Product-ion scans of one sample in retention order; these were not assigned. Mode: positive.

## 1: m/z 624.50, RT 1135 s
intense (above 30% of base peak): 610.182	619.384	620.387. moderate (10-30%): 341.304	355.069	583.324	603.408	611.192	612.186	616.179	617.182	621.377. faint (below 10%): 356.074	600.461.

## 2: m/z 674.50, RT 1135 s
intense (above 30% of base peak): 227.200	429.089	616.171	637.427	651.390	653.432	654.141	654.443	655.105	657.348	661.393	664.458	666.395	674.505.

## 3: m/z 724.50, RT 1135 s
intense (above 30% of base peak): 184.073	703.575	704.573. moderate (10-30%): 705.586	709.462	719.392	721.515. faint (below 10%): 185.076	682.455	703.467	708.486	712.355	717.552	720.510.

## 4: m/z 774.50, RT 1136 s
intense (above 30% of base peak): 184.073	752.499	756.547	757.555	758.227	758.553	760.219	763.423	764.432. moderate (10-30%): 758.406	759.215	765.416	765.474	767.569.

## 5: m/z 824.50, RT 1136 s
intense (above 30% of base peak): 184.073	806.569	807.464	807.576. moderate (10-30%): 565.511	802.554	803.462	804.556	808.566	811.471	812.492	813.498	816.575	818.501.

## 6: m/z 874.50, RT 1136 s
intense (above 30% of base peak): 577.518	603.549	850.765	851.485	852.452	854.522	855.222	855.518	856.509	862.603	864.599	870.579. moderate (10-30%): 858.468	863.609.

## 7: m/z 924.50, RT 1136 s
intense (above 30% of base peak): 752.333	826.268	900.587	903.516	905.298	906.236	907.578	908.528	910.602	913.522	914.239	914.603	918.493	922.027.

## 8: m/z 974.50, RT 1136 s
intense (above 30% of base peak): 694.382	696.363	752.336	922.177	924.177	951.523	953.578	954.602	957.626	962.158	962.430	963.450	963.640	967.581.

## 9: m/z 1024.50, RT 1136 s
intense (above 30% of base peak): 950.555	976.841	1001.125	1001.560	1002.634	1002.811	1005.585	1007.829	1008.616	1012.664	1020.706	1021.381	1021.635	1022.633.

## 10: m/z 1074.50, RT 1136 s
intense (above 30% of base peak): 741.534	742.503	930.214	1050.701	1051.539	1055.559	1057.652	1060.483	1061.578	1062.714	1065.576	1066.670	1069.557	1072.567.

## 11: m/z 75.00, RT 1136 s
intense (above 30% of base peak): 59.051. moderate (10-30%): 53.002	69.044. faint (below 10%): 53.039	55.053	56.052	58.067	60.047	60.080	61.031	68.048	70.065	72.045	72.080.

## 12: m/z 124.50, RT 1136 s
intense (above 30% of base peak): 59.050	73.065	118.086. moderate (10-30%): 58.065	59.072	65.038	72.082	77.037	109.067	114.091	119.088	121.032. faint (below 10%): 57.069	122.097.

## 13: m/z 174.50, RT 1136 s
intense (above 30% of base peak): 158.154. moderate (10-30%): 73.065	77.038	91.054	105.070	107.050	115.050	133.065	135.045	135.104	149.023	158.098	162.114	170.096.

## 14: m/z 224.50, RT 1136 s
intense (above 30% of base peak): 149.022	205.158	207.166. moderate (10-30%): 73.064	93.067	95.086	112.895	129.070	159.063	161.094	177.053	217.105	219.172	220.180.

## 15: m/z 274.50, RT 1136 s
intense (above 30% of base peak): 149.024. moderate (10-30%): 150.028	256.303. faint (below 10%): 57.070	111.044	121.029	129.055	133.101	185.118	201.047	205.087	241.168	257.306	259.199.

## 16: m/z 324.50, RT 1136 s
intense (above 30% of base peak): 91.055	240.270. moderate (10-30%): 58.065	147.081	163.076	241.271	279.236	295.227	304.304	305.249	305.304	313.242	317.117	317.212.

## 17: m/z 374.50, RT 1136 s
intense (above 30% of base peak): 149.024	163.076	199.074	299.164	351.194. moderate (10-30%): 105.033	305.247	329.252	355.074	355.284	363.263	365.138	365.269	369.232.

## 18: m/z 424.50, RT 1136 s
intense (above 30% of base peak): 85.028	367.283	389.267	400.343	401.347. moderate (10-30%): 391.285	399.245	403.311	407.276	408.284	409.287	411.251	413.259	421.232.

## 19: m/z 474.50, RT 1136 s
intense (above 30% of base peak): 241.070	295.107	297.132	341.016	369.189	371.205	417.298	429.088	445.119	459.333	461.319	463.333	465.245	467.260.

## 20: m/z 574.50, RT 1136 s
intense (above 30% of base peak): 157.123	215.164	341.306	550.628	551.634	559.473	561.318	562.327	563.341	564.437	565.336	569.318	570.320	571.331.

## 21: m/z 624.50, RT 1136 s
intense (above 30% of base peak): 610.187	616.174	619.386	620.388. moderate (10-30%): 221.084	341.305	355.070	356.067	600.448	603.404	611.186	612.182	617.177	621.388.

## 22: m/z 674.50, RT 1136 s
intense (above 30% of base peak): 429.088	616.176	617.175	639.408	651.392	652.349	653.398	654.446	661.380	664.450	665.392	665.456	671.304	672.444.

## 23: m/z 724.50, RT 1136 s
intense (above 30% of base peak): 184.074	703.579	704.582. moderate (10-30%): 705.585. faint (below 10%): 682.448	708.510	712.436	715.422	716.519	717.572	718.566	719.399	720.544	721.388.

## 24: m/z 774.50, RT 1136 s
intense (above 30% of base peak): 184.071	752.448	756.549	757.551	758.220	758.494	759.482	761.409	763.426	769.569	771.556. moderate (10-30%): 760.514	769.483	770.347.

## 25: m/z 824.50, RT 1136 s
intense (above 30% of base peak): 806.565	807.574	811.497. moderate (10-30%): 184.074	802.515	804.553	808.451	808.580	812.473	814.555	816.544	817.482	818.529	822.542.

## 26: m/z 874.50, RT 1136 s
intense (above 30% of base peak): 855.513	856.492	862.638	863.460	863.638	868.553	870.548	871.579. moderate (10-30%): 676.414	851.485	852.483	852.817	859.479	872.538.

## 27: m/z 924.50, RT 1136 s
intense (above 30% of base peak): 617.175	627.532	692.383	752.340	901.517	904.485	905.517	906.258	908.322	914.604	919.575	921.494	922.552	922.984.

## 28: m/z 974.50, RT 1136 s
intense (above 30% of base peak): 546.373	810.295	898.205	952.590	953.564	955.486	955.561	960.601	962.098	962.640	965.517	967.555	972.151	972.581.

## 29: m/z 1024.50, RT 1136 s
intense (above 30% of base peak): 934.207	1001.619	1002.526	1002.667	1004.230	1007.548	1008.036	1008.567	1009.535	1010.644	1012.044	1017.514	1020.984	1022.455.

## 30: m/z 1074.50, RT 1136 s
intense (above 30% of base peak): 724.459	1051.603	1052.707	1054.604	1056.596	1056.743	1057.578	1058.695	1065.650	1066.886	1070.870	1071.553. moderate (10-30%): 1055.625	1065.594.

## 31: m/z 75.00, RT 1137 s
intense (above 30% of base peak): 59.050	69.045. moderate (10-30%): 53.002	60.046. faint (below 10%): 51.023	52.024	53.996	56.049	58.034	60.082	68.045	70.066	72.083	73.065.

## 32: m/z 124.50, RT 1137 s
intense (above 30% of base peak): 58.064	59.048	59.071	118.084. moderate (10-30%): 55.052	65.038	72.079	73.062	77.037	91.051	93.056	119.086	121.026	122.093.

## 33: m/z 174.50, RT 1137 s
intense (above 30% of base peak): 135.042	149.020	158.152. moderate (10-30%): 73.064	77.039	102.087	112.893	133.095	135.106	150.025	157.081	158.094	162.116	163.039.

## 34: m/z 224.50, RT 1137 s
intense (above 30% of base peak): 149.022	205.158	219.174	220.182. moderate (10-30%): 91.053	133.097	145.098	165.053	177.052	177.127	206.160	207.172	221.183	222.111.

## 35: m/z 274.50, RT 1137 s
intense (above 30% of base peak): 149.023. moderate (10-30%): 150.026	256.299. faint (below 10%): 55.054	57.069	95.084	101.058	111.043	129.054	185.114	201.049	205.087	259.195	270.301.

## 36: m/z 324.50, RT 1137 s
intense (above 30% of base peak): 91.054	240.269. moderate (10-30%): 58.065	113.060	147.081	163.076	241.271	279.235	304.303	305.250	313.242	317.209. faint (below 10%): 112.897	319.230.

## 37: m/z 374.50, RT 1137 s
intense (above 30% of base peak): 149.023	163.075	199.073	299.161	305.248	329.252	341.262. moderate (10-30%): 85.029	105.032	347.256	351.199	352.212	365.264	369.207.

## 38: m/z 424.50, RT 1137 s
intense (above 30% of base peak): 85.027	367.284	400.340. moderate (10-30%): 144.100	389.266	399.244	401.341	407.275	408.279	409.290	410.292	411.251	417.164	421.245.

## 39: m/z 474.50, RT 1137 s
intense (above 30% of base peak): 184.074	241.068	297.131	341.015	369.190	371.206	417.298	443.298	445.116	455.214	457.290	459.328	465.244	467.263.

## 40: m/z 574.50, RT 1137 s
intense (above 30% of base peak): 157.121	215.163	341.306	550.413	550.628	559.473	560.311	561.309	561.487	565.333	569.322	570.317	571.339. moderate (10-30%): 562.327.

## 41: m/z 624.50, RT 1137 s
intense (above 30% of base peak): 355.069	610.178	616.171	619.380	620.380. moderate (10-30%): 341.306	356.071	600.466	611.197	612.184	617.173	617.457	621.386	622.381.

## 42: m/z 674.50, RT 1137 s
intense (above 30% of base peak): 227.198	429.091	616.178	617.178	637.416	651.379	653.441	654.450	655.328	664.451	667.306. moderate (10-30%): 341.018	656.333	663.439.

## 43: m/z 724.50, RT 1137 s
intense (above 30% of base peak): 184.074	703.576	704.579. moderate (10-30%): 705.580. faint (below 10%): 682.464	703.472	707.422	708.482	711.388	715.483	716.507	718.560	719.419	722.476.

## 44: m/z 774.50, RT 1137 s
intense (above 30% of base peak): 184.074	751.448	751.605	756.553	757.561	758.226	758.565	763.411	767.466	768.559	770.515	772.515. moderate (10-30%): 769.543	770.382.

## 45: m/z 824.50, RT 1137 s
intense (above 30% of base peak): 184.073	806.566	807.570	811.481. moderate (10-30%): 802.522	804.516	805.521	807.454	808.599	812.483	813.491	814.536	817.473	821.519.

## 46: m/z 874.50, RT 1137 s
intense (above 30% of base peak): 603.530	827.516	851.421	854.559	855.531	856.518	857.508	858.471	861.498	862.610	863.615	868.537	870.539	871.520.

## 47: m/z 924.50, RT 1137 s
intense (above 30% of base peak): 534.290	627.525	828.270	901.515	902.513	903.494	906.225	906.420	907.259	909.264	913.535	914.320	919.516	922.519.

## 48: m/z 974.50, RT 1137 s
intense (above 30% of base peak): 542.498	678.402	766.309	951.606	956.139	957.038	958.155	960.500	962.563	963.639	966.626	967.625	971.547	972.573.

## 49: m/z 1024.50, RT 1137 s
intense (above 30% of base peak): 964.144	1001.393	1002.502	1003.409	1003.557	1006.631	1008.112	1008.635	1010.644	1011.623	1017.559	1018.548	1020.481	1022.559.

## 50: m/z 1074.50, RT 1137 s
intense (above 30% of base peak): 1051.590	1052.586	1053.612	1056.587	1057.666	1059.492	1060.556	1060.655	1061.560	1067.600	1068.702	1069.509	1071.497	1072.521.

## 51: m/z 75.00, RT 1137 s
intense (above 30% of base peak): 59.050. moderate (10-30%): 53.003	69.046. faint (below 10%): 53.039	58.030	60.052	60.081	61.031	65.042	70.060	72.085	73.064.

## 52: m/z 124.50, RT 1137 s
intense (above 30% of base peak): 58.064	59.048	118.085. moderate (10-30%): 59.071	65.038	73.064	77.039	91.052	93.052	107.071	114.090	119.088	121.027	122.098.

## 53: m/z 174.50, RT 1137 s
intense (above 30% of base peak): 135.046	135.099	149.024	158.154. moderate (10-30%): 57.070	73.065	77.040	79.054	91.057	93.067	102.093	105.070	107.051	121.032.

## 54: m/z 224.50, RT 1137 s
intense (above 30% of base peak): 149.026	205.160	220.182. moderate (10-30%): 119.086	145.100	149.137	159.066	165.057	206.161	207.176	214.091	217.115	219.174	222.112.

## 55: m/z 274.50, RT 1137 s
intense (above 30% of base peak): 149.023. moderate (10-30%): 256.295. faint (below 10%): 57.070	101.059	111.044	121.028	129.054	133.101	150.026	185.117	201.047	205.085	259.193	270.280.

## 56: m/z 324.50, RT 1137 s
intense (above 30% of base peak): 91.053	240.268. moderate (10-30%): 58.064	147.078	163.074	241.271	279.227	297.243	304.299	305.254	313.238	317.113	319.224. faint (below 10%): 112.893.

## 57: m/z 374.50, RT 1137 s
intense (above 30% of base peak): 105.031	149.021	163.073	299.159. moderate (10-30%): 85.028	199.073	329.250	347.262	351.189	355.280	365.143	365.288	369.217	371.299.

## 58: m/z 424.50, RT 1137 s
intense (above 30% of base peak): 85.027	367.283	400.341	401.341. moderate (10-30%): 227.203	389.263	393.290	399.245	407.284	408.293	409.294	411.250	419.303	421.227.

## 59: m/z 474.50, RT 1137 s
intense (above 30% of base peak): 184.073	221.043	227.199	341.017	369.192	401.310	417.306	419.318	445.123	445.332	461.316	463.348	465.250	465.351.

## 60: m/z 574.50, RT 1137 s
intense (above 30% of base peak): 157.122	215.165	341.304	550.627	551.621	559.470	560.303	561.310	562.327	563.337	565.325	569.317	570.330	571.335.

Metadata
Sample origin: Homo sapiens
Acquired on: TripleTOF 5600+
Sample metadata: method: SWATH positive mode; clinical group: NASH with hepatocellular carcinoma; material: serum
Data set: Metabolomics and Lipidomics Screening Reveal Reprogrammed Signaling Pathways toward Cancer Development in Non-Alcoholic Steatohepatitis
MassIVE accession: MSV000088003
